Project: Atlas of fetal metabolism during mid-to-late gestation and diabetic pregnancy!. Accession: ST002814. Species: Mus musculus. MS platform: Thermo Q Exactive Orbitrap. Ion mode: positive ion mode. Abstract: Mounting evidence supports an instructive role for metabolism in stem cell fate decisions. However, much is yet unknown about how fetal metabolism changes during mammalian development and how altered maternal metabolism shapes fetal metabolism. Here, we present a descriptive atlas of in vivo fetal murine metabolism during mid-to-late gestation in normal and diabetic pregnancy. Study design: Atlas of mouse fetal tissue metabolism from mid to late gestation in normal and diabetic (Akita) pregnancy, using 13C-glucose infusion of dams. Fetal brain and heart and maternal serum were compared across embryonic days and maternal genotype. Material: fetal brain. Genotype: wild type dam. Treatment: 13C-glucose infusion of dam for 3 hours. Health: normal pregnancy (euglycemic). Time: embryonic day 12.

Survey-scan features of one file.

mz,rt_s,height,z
400.7670,1132,2.1e4,-
370.7529,1132,2.0e4,-
98.9261,1132,1.8e4,-
178.9365,1132,1.6e4,-
273.0728,1132,1.5e4,-
724.6799,1132,1.5e4,-
416.7405,1132,1.5e4,-
280.8271,1132,1.5e4,-
498.7244,1132,1.4e4,-
340.8033,1132,1.3e4,-
633.7164,1132,1.3e4,-
160.8920,1132,1.3e4,-
220.8636,1132,1.3e4,-
782.6172,1132,1.2e4,-
436.7237,1132,1.2e4,-
178.8985,1132,1.2e4,-
302.8089,1132,1.2e4,-
81.9883,1132,1.2e4,-
692.6797,1132,1.1e4,-
682.6620,1132,1.1e4,-
734.6703,1132,1.1e4,-
582.7066,1132,1.1e4,-
610.7026,1132,1.0e4,-
350.0061,1132,9.9e3,-
741.6578,1132,9.6e3,-
684.6924,1132,9.3e3,-
602.7148,1132,9.1e3,-
882.5730,1132,9.1e3,-
611.7015,1132,9.0e3,-
160.8736,1132,9.0e3,-
200.9207,1132,8.8e3,-
578.6963,1132,8.6e3,-
776.6096,1132,8.6e3,-
408.8372,1132,8.6e3,-
653.6928,1132,8.4e3,-
160.8884,1132,8.1e3,-
826.6378,1132,8.0e3,-
592.7239,1132,7.7e3,-
794.6385,1132,7.7e3,-
154.9177,1132,7.6e3,-
